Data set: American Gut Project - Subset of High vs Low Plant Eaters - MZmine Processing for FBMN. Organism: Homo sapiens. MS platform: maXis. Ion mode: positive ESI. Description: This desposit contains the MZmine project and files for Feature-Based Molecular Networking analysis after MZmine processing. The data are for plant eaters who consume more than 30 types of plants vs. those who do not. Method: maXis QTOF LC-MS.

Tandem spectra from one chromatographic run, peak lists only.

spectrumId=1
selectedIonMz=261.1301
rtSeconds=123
'87.0440': 121
'134.9386': 114
'200.9897': 102
'219.9320': 49
'236.9493': 106
'255.9182': 87
'261.1333': 1000

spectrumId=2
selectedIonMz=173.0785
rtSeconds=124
'84.9578': 197
'125.9623': 76
'131.9482': 69
'131.9987': 39
'137.0683': 86
'148.9807': 32
'149.9441': 219
'150.0118': 195
'167.9505': 62
'173.0765': 1000

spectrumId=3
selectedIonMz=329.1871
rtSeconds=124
'89.0603': 1000
'107.0662': 156
'122.0652': 196
'133.0830': 373
'144.0784': 688
'166.0873': 246
'177.1115': 391
'263.9036': 743
'281.9135': 188
'287.0260': 159

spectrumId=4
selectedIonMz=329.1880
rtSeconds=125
'89.0598': 1000
'90.0649': 158
'133.0818': 168
'144.0763': 313
'177.1121': 319
'178.1149': 98
'188.1017': 107
'221.1305': 109
'263.9075': 406
'329.1837': 98

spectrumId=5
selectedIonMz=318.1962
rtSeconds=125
'80.0532': 223
'89.0590': 1000
'133.0851': 865
'134.0869': 165
'164.1078': 79
'175.1015': 73
'177.0834': 62
'229.9380': 81
'239.1520': 86
'255.2239': 69

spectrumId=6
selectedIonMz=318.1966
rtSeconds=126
'80.0541': 331
'89.0593': 1000
'102.0667': 451
'124.0767': 244
'133.0844': 712
'146.0931': 119
'164.1051': 102
'177.1118': 174
'191.1049': 55
'239.1505': 74

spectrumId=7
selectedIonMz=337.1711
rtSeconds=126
'89.0591': 227
'133.0873': 81
'144.0749': 308
'163.0252': 99
'177.1145': 115
'207.0522': 168
'271.1323': 120
'277.0993': 122
'278.9008': 103
'337.1685': 1000

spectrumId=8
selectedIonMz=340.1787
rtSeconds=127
'80.0542': 5
'89.0603': 16
'133.0848': 7
'337.1726': 6
'338.1732': 18
'338.6740': 7
'340.1780': 1000

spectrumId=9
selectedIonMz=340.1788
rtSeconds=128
'89.0603': 17
'133.0852': 18
'323.0818': 5
'338.1716': 26
'340.1778': 1000

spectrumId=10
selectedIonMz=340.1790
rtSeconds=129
'80.0550': 7
'89.0593': 14
'124.0802': 7
'133.0853': 22
'144.0696': 6
'155.1001': 5
'166.0881': 6
'177.1148': 9
'338.1735': 24
'340.1784': 1000

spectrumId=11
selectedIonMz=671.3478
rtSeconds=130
'163.1037': 39
'341.9359': 31
'343.0606': 36
'400.8164': 37
'522.5219': 36
'589.4865': 51
'599.0980': 37
'613.3390': 167
'614.3450': 32
'671.3474': 1000

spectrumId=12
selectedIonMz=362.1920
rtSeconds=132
'80.0536': 27
'89.0591': 39
'142.0950': 37
'156.0732': 33
'206.1401': 33
'255.2315': 44
'272.0348': 27
'337.9824': 28
'338.1542': 36
'362.1902': 1000

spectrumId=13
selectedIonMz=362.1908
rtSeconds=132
'133.0879': 27
'144.0790': 34
'155.0988': 24
'166.0852': 24
'227.1082': 21
'284.1921': 28
'292.9001': 21
'337.8828': 22
'360.1870': 37
'362.1927': 1000

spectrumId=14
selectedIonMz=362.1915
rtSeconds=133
'89.0585': 66
'111.0112': 25
'133.0797': 40
'150.9879': 31
'210.1104': 22
'264.8669': 20
'317.9250': 34
'344.9565': 21
'352.1967': 25
'362.1893': 1000

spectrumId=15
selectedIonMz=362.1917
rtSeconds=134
'102.0675': 11
'133.0842': 29
'144.0786': 15
'155.1011': 21
'166.0901': 17
'239.1444': 12
'359.6843': 22
'360.1698': 18
'360.2120': 14
'362.1911': 1000

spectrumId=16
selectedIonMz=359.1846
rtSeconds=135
'103.0397': 106
'144.0753': 102
'163.0264': 127
'166.0895': 104
'195.0895': 126
'207.0549': 214
'218.0977': 72
'251.0780': 160
'277.0965': 69
'359.1811': 1000

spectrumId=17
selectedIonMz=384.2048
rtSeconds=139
'89.0557': 54
'124.0807': 19
'133.0840': 60
'144.0764': 27
'146.0917': 38
'208.1258': 21
'221.1421': 20
'381.6992': 36
'382.1968': 60
'384.2044': 1000

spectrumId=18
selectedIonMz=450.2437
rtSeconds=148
'89.0596': 94
'133.0847': 42
'144.0766': 28
'166.0903': 19
'175.0928': 21
'177.1119': 26
'188.0984': 19
'447.2361': 34
'447.7403': 19
'450.2439': 1000

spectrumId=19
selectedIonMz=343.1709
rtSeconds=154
'161.1116': 63
'162.0720': 59
'188.0726': 72
'189.0533': 59
'204.0221': 66
'246.8872': 71
'270.1520': 56
'333.2739': 63
'341.1559': 119
'343.1730': 1000

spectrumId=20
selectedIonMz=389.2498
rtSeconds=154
'89.0616': 72
'149.0242': 104
'189.0935': 86
'221.1364': 115
'228.1037': 72
'372.1926': 95
'387.1434': 159
'387.1994': 197
'387.2299': 88
'389.2533': 1000

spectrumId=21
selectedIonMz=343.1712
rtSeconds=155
'79.0504': 50
'116.9629': 34
'181.0364': 65
'217.0381': 32
'219.0751': 33
'256.8672': 42
'341.1171': 45
'341.1556': 62
'341.2027': 108
'343.1720': 1000

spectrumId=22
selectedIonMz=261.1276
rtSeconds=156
'123.0417': 113
'176.0389': 78
'177.0421': 130
'180.8357': 116
'183.0768': 113
'191.0672': 119
'195.9478': 75
'237.8996': 55
'259.0940': 157
'261.1316': 1000

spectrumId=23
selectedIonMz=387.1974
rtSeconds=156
'89.0613': 157
'133.0854': 131
'139.0512': 55
'144.0845': 97
'210.1165': 106
'245.0449': 107
'385.1211': 90
'385.2080': 126
'385.3451': 142
'387.1975': 1000

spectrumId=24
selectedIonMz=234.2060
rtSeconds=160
'90.9033': 55
'96.9715': 104
'167.0024': 58
'186.1854': 606
'187.1877': 168
'194.9512': 84
'211.9314': 75
'229.9350': 64
'231.0607': 75
'234.2038': 1000

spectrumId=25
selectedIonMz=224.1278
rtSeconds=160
'137.9608': 122
'150.0897': 227
'159.9683': 319
'165.9197': 175
'168.0814': 127
'212.0238': 87
'224.1278': 1000

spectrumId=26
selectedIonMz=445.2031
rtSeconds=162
'133.0846': 72
'159.0012': 39
'177.1119': 43
'184.1031': 46
'236.0880': 39
'275.1147': 73
'387.2031': 56
'443.2340': 72
'443.3056': 57
'445.2046': 1000

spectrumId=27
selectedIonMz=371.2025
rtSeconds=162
'133.0820': 65
'136.9205': 66
'173.1364': 53
'179.0992': 89
'203.0629': 54
'211.0457': 50
'271.1342': 119
'281.0472': 59
'369.1451': 96
'371.2029': 1000

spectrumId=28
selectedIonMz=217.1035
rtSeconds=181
'157.1219': 101
'174.9691': 52
'181.1571': 75
'215.0817': 96
'217.1052': 1000

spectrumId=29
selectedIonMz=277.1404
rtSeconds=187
'79.0557': 166
'91.0554': 241
'195.9126': 158
'204.2585': 194
'211.9883': 144
'213.9295': 155
'218.1004': 158
'234.9541': 263
'249.9374': 130
'277.1381': 1000

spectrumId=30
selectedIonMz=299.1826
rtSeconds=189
'108.0778': 80
'110.0646': 82
'123.0820': 115
'125.0951': 86
'129.0559': 99
'178.1329': 86
'196.1333': 80
'272.1690': 101
'297.1541': 159
'299.1847': 1000

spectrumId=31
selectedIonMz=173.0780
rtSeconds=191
'139.0622': 73
'141.9542': 55
'145.0761': 115
'150.0129': 111
'155.0912': 73
'173.0769': 1000

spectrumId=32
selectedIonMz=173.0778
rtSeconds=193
'99.0022': 174
'113.0685': 141
'122.0183': 109
'132.0028': 239
'150.0124': 185
'153.9783': 120
'154.1317': 87
'173.0793': 1000

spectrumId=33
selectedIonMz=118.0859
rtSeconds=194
'75.9445': 122
'118.0890': 1000

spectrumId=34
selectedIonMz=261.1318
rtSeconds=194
'95.0866': 69
'116.0720': 87
'138.0893': 77
'149.8705': 64
'172.1459': 144
'183.1188': 104
'189.1734': 69
'198.1839': 59
'237.0048': 74
'261.1331': 1000

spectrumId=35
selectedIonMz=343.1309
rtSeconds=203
'105.0672': 60
'126.0613': 53
'171.1412': 70
'187.1475': 97
'228.9842': 60
'240.2227': 162
'301.1425': 55
'318.1799': 60
'339.1039': 63
'343.1282': 1000

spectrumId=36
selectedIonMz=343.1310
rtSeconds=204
'81.0746': 76
'85.1002': 71
'91.0563': 64
'93.0713': 88
'121.1066': 75
'163.1139': 64
'185.1337': 69
'205.1586': 64
'341.2837': 64
'343.1304': 1000

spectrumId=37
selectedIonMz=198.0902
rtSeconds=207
'74.9388': 53
'130.0657': 70
'156.0778': 169
'170.1015': 118
'174.9698': 68
'183.0700': 60
'183.8571': 58
'192.9816': 63
'198.0887': 1000

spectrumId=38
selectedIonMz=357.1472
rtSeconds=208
'85.1025': 67
'89.1060': 47
'91.0510': 61
'96.9917': 47
'114.0232': 41
'153.0058': 49
'332.1993': 76
'334.1974': 49
'355.2389': 127
'357.1466': 1000

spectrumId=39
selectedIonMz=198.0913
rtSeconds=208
'85.0975': 153
'118.0643': 93
'137.0447': 96
'151.0481': 45
'170.0999': 102
'174.9742': 261
'183.0694': 78
'198.0941': 1000

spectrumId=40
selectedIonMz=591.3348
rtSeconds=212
'89.0628': 19
'227.1501': 15
'269.2045': 28
'398.2503': 13
'437.2343': 14
'447.2091': 19
'546.3297': 18
'589.2906': 23
'589.3549': 225
'591.3358': 1000

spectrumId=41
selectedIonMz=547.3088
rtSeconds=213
'89.0620': 20
'159.1184': 8
'171.1384': 6
'199.0934': 6
'403.1970': 12
'501.3017': 6
'503.3142': 9
'545.3320': 94
'545.3640': 133
'547.3099': 1000

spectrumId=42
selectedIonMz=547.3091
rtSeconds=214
'79.0571': 17
'144.0763': 22
'227.1986': 35
'231.1683': 17
'231.1835': 17
'289.2260': 18
'428.2311': 19
'501.3062': 20
'545.3655': 615
'547.3104': 1000

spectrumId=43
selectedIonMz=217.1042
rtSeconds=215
'145.1026': 71
'186.1067': 113
'215.0904': 75
'217.1021': 1000

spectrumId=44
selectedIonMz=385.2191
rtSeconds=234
'87.0421': 8
'154.0830': 8
'165.1199': 8
'177.0885': 10
'187.0539': 16
'199.1643': 9
'202.0577': 8
'236.1080': 10
'250.0841': 8
'385.2192': 1000

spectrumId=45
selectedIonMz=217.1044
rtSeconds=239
'105.0354': 75
'192.9071': 82
'192.9684': 66
'215.0826': 56
'217.1028': 1000

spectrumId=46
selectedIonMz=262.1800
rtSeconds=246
'160.0782': 80
'160.1097': 93
'173.0843': 106
'174.0854': 61
'201.1133': 80
'229.1447': 425
'230.1465': 82
'244.1675': 584
'245.1648': 97
'262.1822': 1000

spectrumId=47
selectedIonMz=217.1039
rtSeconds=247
'100.9974': 121
'151.9391': 76
'158.0711': 116
'172.9527': 76
'217.1055': 1000

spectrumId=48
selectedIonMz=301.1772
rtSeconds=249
'109.1056': 145
'169.0036': 117
'198.1503': 92
'279.0850': 111
'282.1496': 98
'284.2520': 95
'285.1029': 102
'297.1012': 286
'299.1801': 157
'301.1748': 1000

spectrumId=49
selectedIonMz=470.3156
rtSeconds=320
'85.1000': 29
'89.0592': 73
'95.0858': 35
'109.1021': 29
'133.0863': 30
'177.1125': 39
'239.2369': 39
'283.2630': 1000
'284.2661': 214
'467.3052': 33

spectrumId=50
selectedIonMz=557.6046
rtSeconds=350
'261.2478': 17
'275.2283': 17
'319.2723': 80
'499.5695': 34
'500.5801': 14
'513.5590': 14
'554.5887': 77
'555.0939': 33
'555.6208': 25
'557.6053': 1000

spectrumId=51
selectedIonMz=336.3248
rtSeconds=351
'150.1235': 60
'152.1386': 46
'194.1239': 55
'195.1301': 121
'224.1753': 873
'225.1785': 99
'336.3235': 1000

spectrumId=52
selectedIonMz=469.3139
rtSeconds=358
'89.0580': 6
'109.1033': 8
'187.0588': 9
'207.0535': 8
'231.0853': 13
'311.2984': 11
'411.3091': 11
'469.3134': 1000

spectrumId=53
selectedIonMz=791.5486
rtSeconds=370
'133.0845': 6
'135.1199': 6
'227.1990': 7
'311.2928': 32
'312.2995': 41
'313.2976': 9
'507.2800': 8
'788.5989': 10
'789.5332': 226
'791.5491': 1000

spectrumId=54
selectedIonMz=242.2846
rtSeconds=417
'111.0818': 73
'129.0685': 137
'242.2871': 1000

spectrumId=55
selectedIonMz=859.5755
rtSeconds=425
'227.1994': 37
'228.2028': 11
'457.2851': 10
'545.3235': 11
'633.3826': 30
'634.3878': 11
'855.6155': 55
'856.6184': 34
'857.5975': 58
'859.5767': 1000

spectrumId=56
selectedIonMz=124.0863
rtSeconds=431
'123.0897': 154
'123.8509': 57
'124.0864': 1000
'124.1336': 24

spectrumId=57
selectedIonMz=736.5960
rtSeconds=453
'143.1052': 76
'199.1701': 45
'227.2012': 348
'228.2064': 71
'255.2319': 41
'311.2951': 66
'312.3062': 37
'367.3553': 38
'733.4944': 39
'736.5955': 1000

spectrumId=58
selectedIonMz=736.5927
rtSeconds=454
'117.0886': 70
'143.1063': 150
'199.1673': 137
'227.2004': 532
'228.2051': 84
'311.2946': 230
'733.4870': 160
'733.9975': 71
'734.4894': 127
'736.5917': 1000

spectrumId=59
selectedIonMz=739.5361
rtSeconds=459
'117.0882': 6
'171.1383': 22
'172.1402': 7
'227.1974': 8
'309.2772': 11
'310.2809': 8
'457.2771': 10
'595.4155': 9
'736.5804': 7
'739.5342': 1000

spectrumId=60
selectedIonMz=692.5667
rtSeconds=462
'143.1053': 28
'199.1636': 26
'227.2000': 401
'255.2365': 41
'311.2946': 103
'414.3016': 44
'689.4563': 66
'689.9707': 78
'690.4692': 42
'692.5657': 1000

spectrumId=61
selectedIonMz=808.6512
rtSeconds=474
'171.1387': 28
'199.1662': 20
'227.2003': 141
'228.2013': 31
'255.2307': 132
'256.2321': 29
'311.2934': 26
'352.1737': 18
'805.5555': 13
'808.6522': 1000

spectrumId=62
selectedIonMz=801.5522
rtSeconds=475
'81.0702': 26
'175.1323': 19
'199.1717': 33
'309.2809': 20
'311.2888': 19
'349.2657': 20
'641.4313': 40
'657.4227': 52
'799.5585': 129
'801.5479': 1000

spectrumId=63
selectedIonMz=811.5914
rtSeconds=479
'199.1695': 39
'200.1705': 16
'309.2807': 20
'310.2774': 14
'311.2936': 17
'529.3344': 9
'639.4491': 12
'808.6472': 43
'809.6535': 14
'811.5906': 1000

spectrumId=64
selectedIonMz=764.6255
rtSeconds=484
'199.1671': 282
'227.1997': 110
'255.2297': 133
'256.2339': 32
'284.2659': 24
'309.2767': 176
'310.2836': 25
'311.2965': 40
'762.6143': 115
'764.6262': 1000

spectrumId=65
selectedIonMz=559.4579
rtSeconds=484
'95.0864': 50
'124.0880': 144
'171.1384': 317
'199.1689': 166
'227.2007': 1000
'228.2023': 102
'255.2348': 243
'256.2348': 65
'283.2620': 365
'284.2662': 90

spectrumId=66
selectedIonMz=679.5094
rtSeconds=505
'87.0420': 16
'227.1946': 17
'311.2909': 18
'343.0753': 13
'397.2438': 13
'455.2062': 11
'664.6251': 36
'676.5780': 19
'677.4120': 17
'679.5130': 1000

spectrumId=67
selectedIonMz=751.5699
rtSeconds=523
'227.1998': 10
'228.2050': 6
'309.2757': 6
'310.2809': 6
'469.3149': 6
'551.3889': 6
'748.6310': 21
'749.6366': 8
'751.5696': 1000

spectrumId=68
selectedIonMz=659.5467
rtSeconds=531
'199.1656': 23
'227.2010': 1000
'228.2032': 137
'255.2309': 434
'256.2343': 65
'283.2629': 832
'284.2671': 113
'311.2958': 31

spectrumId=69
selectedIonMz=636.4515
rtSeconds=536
'210.1201': 14
'236.2392': 15
'264.2724': 22
'283.2603': 44
'285.1864': 13
'311.2951': 65
'312.2685': 22
'618.6279': 16
'633.9833': 15
'636.4514': 1000

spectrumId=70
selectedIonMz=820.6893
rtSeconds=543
'227.2003': 168
'255.2313': 921
'256.2336': 159
'309.2782': 792
'310.2818': 79
'311.2937': 106
'541.3720': 56
'595.4225': 57
'818.6714': 541
'820.6853': 1000

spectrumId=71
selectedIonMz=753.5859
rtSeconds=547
'227.2028': 7
'255.2321': 5
'283.2593': 7
'749.6163': 8
'750.6272': 16
'751.4809': 6
'753.5862': 1000

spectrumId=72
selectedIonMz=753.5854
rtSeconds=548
'256.2350': 5
'749.6297': 9
'750.6298': 14
'751.6363': 6
'753.5858': 1000

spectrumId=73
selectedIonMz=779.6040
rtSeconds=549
'255.2307': 22
'256.2366': 17
'284.2681': 9
'309.2769': 9
'311.2904': 11
'775.6529': 14
'776.5892': 13
'776.6578': 137
'777.6664': 69
'779.6022': 1000

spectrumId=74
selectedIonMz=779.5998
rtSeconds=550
'227.2002': 9
'255.2364': 18
'256.2406': 9
'283.2622': 7
'310.2835': 11
'311.2926': 18
'775.6319': 8
'776.6634': 161
'777.6644': 85
'779.6016': 1000

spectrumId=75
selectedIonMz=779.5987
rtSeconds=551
'227.2004': 14
'255.2300': 21
'256.2374': 8
'309.2792': 12
'311.2881': 12
'693.9940': 8
'775.6390': 11
'776.6578': 112
'777.6673': 51
'779.6000': 1000

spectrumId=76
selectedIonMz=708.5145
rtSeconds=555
'327.0771': 303
'383.1378': 182
'439.1993': 474
'495.2666': 952
'496.2708': 207
'551.3303': 344
'607.3895': 216
'663.4535': 1000
'664.4553': 432
'708.5136': 193

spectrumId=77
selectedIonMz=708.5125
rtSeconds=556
'251.0462': 212
'327.0778': 390
'383.1426': 246
'439.2024': 486
'495.2664': 1000
'496.2684': 256
'551.3288': 274
'607.3936': 166
'663.4536': 849
'664.4528': 391

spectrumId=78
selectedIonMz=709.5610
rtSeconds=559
'255.2321': 7
'709.5602': 1000

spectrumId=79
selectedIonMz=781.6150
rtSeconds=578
'283.2629': 9
'284.2667': 9
'781.6158': 1000

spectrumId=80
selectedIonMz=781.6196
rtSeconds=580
'255.2374': 6
'283.2611': 8
'284.2679': 5
'525.3743': 11
'781.6173': 1000

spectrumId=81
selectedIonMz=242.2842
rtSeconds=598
'109.0988': 117
'176.9714': 93
'242.2864': 1000

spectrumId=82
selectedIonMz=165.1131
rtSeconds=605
'83.0596': 141
'120.0828': 88
'124.0876': 525
'125.1073': 77
'148.0874': 269
'165.1115': 1000

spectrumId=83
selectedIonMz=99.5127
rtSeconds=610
'86.9878': 115
'87.0037': 100
'88.0021': 121
'97.0103': 1000

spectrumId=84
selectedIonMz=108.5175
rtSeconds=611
'87.0037': 651
'89.0010': 1000
'90.9474': 348
'92.9481': 424
'93.9539': 424
'97.0113': 485
'100.0132': 621
'106.0121': 167

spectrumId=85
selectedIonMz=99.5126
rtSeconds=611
'74.9385': 52
'79.9963': 90
'87.0041': 177
'88.0051': 483
'89.0027': 87
'89.9511': 78
'94.9429': 92
'96.0084': 172
'97.0091': 1000
'97.0895': 50

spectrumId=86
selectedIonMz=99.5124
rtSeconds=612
'74.9387': 34
'87.0042': 200
'88.0043': 182
'90.9479': 61
'92.9438': 62
'96.0075': 216
'97.0093': 1000
'97.1003': 43
'97.1167': 36
'98.0093': 185

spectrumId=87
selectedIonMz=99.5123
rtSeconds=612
'78.9988': 44
'82.9972': 52
'87.0052': 348
'88.0056': 330
'96.0073': 145
'97.0096': 1000
'98.0087': 135

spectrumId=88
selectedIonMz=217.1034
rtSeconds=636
'126.9603': 66
'132.9577': 57
'132.9830': 76
'144.9825': 59
'149.9786': 78
'192.9514': 69
'194.9842': 57
'205.9400': 80
'213.8977': 59
'217.1028': 1000

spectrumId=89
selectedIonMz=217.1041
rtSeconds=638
'88.9518': 74
'89.9363': 55
'118.9670': 70
'126.9641': 61
'154.9671': 72
'158.9627': 85
'174.9846': 61
'175.9767': 70
'198.9366': 114
'217.1033': 1000

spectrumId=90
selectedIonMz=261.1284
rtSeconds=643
'172.9547': 160
'179.8797': 110
'186.9350': 181
'197.9123': 135
'204.9284': 131
'214.9282': 156
'237.9457': 302
'245.8931': 113
'254.8959': 121
'261.1294': 1000

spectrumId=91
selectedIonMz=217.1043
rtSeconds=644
'124.9988': 60
'150.9359': 103
'156.9629': 95
'169.9577': 130
'171.9358': 95
'180.9349': 68
'185.9065': 171
'199.0446': 139
'202.9548': 87
'217.1003': 1000

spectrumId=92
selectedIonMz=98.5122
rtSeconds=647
'86.0058': 305
'87.0041': 1000
'87.1167': 132
'88.9687': 95
'90.9453': 118
'93.8695': 55
'95.0114': 34
'96.0095': 945
'96.0532': 29

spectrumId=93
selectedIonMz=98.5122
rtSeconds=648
'74.9557': 76
'86.0074': 141
'87.0058': 761
'87.0517': 24
'88.9512': 93
'89.9615': 56
'90.9462': 58
'95.0099': 137
'95.0323': 78
'96.0089': 1000

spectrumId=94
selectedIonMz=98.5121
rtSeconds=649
'87.0053': 518
'87.1132': 56
'88.0231': 80
'90.9489': 77
'95.0112': 174
'96.0110': 1000

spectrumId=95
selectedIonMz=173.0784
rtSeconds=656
'90.9032': 225
'112.9549': 194
'130.9665': 221
'132.0002': 297
'143.9985': 203
'148.9780': 423
'149.9381': 212
'150.0124': 838
'155.9748': 257
'173.0781': 1000

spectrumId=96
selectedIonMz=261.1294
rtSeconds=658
'137.8859': 107
'168.9251': 178
'190.9099': 124
'204.9467': 76
'214.9266': 82
'228.9292': 76
'241.8760': 102
'252.8907': 76
'254.9527': 138
'261.1310': 1000

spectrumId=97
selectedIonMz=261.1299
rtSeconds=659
'93.0692': 171
'145.9717': 158
'158.9577': 133
'167.9869': 175
'172.9427': 179
'236.8719': 146
'236.9010': 167
'236.9490': 137
'237.9447': 262
'261.1281': 1000

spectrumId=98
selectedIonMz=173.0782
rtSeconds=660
'84.9605': 104
'85.9463': 130
'130.9612': 108
'131.9687': 140
'132.0058': 181
'132.9591': 93
'148.9754': 443
'149.9774': 127
'150.0130': 369
'173.0797': 1000

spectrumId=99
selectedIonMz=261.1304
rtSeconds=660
'116.9813': 149
'171.9455': 165
'190.9005': 178
'196.9205': 174
'208.0148': 145
'214.9341': 277
'218.9439': 153
'254.8455': 141
'255.9157': 343
'261.1285': 1000

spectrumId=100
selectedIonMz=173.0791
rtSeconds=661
'77.0114': 103
'84.9576': 188
'88.0132': 116
'128.9502': 113
'130.9611': 110
'141.9577': 103
'148.9760': 305
'150.0151': 366
'167.9474': 110
'173.0784': 1000

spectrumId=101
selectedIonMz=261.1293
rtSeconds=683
'126.9420': 72
'129.0454': 79
'131.0467': 36
'152.9271': 41
'231.8948': 103
'242.9743': 60
'255.9515': 79
'261.1288': 1000

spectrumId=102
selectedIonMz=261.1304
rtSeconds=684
'151.9818': 67
'164.9499': 94
'193.9815': 72
'199.7869': 117
'223.9108': 92
'261.1293': 1000

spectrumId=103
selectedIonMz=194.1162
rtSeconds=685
'108.0566': 150
'118.0023': 105
'118.9423': 69
'129.9458': 123
'135.0451': 105
'148.1094': 99
'152.0820': 72
'177.1098': 96
'189.0409': 66
'194.1153': 1000

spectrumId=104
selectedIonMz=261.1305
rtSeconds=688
'186.9374': 125
'226.8898': 55
'249.9008': 77
'251.0036': 135
'259.1638': 84
'261.1299': 1000

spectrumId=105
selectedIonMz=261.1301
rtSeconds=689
'136.9316': 149
'197.0411': 136
'226.8759': 122
'244.1673': 145
'249.9056': 140
'259.1138': 172
'261.1298': 1000

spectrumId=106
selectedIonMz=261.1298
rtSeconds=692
'178.0658': 91
'254.9361': 48
'259.1223': 141
'259.1581': 89
'261.1286': 1000

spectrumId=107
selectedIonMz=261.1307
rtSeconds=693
'107.0849': 79
'133.0737': 79
'172.8629': 63
'204.8776': 63
'214.0627': 96
'217.0645': 121
'224.8903': 58
'234.0284': 44
'261.1298': 1000

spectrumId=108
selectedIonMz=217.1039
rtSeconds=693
'110.9113': 64
'142.9525': 102
'157.0466': 52
'198.1434': 84
'198.9137': 137
'217.1047': 1000

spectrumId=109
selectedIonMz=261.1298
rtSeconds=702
'133.0620': 64
'144.0966': 70
'149.9846': 70
'259.0885': 46
'259.1136': 127
'261.1310': 1000

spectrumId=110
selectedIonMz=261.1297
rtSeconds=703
'192.8865': 170
'209.8943': 85
'253.9471': 190
'254.9419': 113
'259.1118': 308
'261.1258': 1000

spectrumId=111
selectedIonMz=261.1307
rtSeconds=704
'89.0617': 43
'259.1187': 69
'259.2816': 54
'261.1302': 1000

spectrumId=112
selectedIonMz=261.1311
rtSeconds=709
'208.8838': 107
'211.1784': 103
'259.1133': 86
'261.1301': 1000

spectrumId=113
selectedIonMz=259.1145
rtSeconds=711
'176.0819': 41
'254.9501': 122
'259.1140': 1000

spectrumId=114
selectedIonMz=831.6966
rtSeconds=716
'283.2630': 1000
'284.2663': 192
'311.2934': 776
'312.2968': 167
'313.2989': 35

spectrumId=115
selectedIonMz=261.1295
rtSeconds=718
'126.0642': 78
'190.8712': 87
'241.8801': 87
'259.1039': 168
'259.1350': 61
'261.1258': 1000

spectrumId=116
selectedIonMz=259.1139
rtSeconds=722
'79.0546': 104
'236.8905': 74
'253.8736': 89
'257.2443': 59
'259.1148': 1000

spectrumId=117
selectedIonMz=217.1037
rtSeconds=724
'161.1039': 107
'217.1031': 1000

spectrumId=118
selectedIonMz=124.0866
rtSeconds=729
'83.0672': 59
'124.0865': 1000
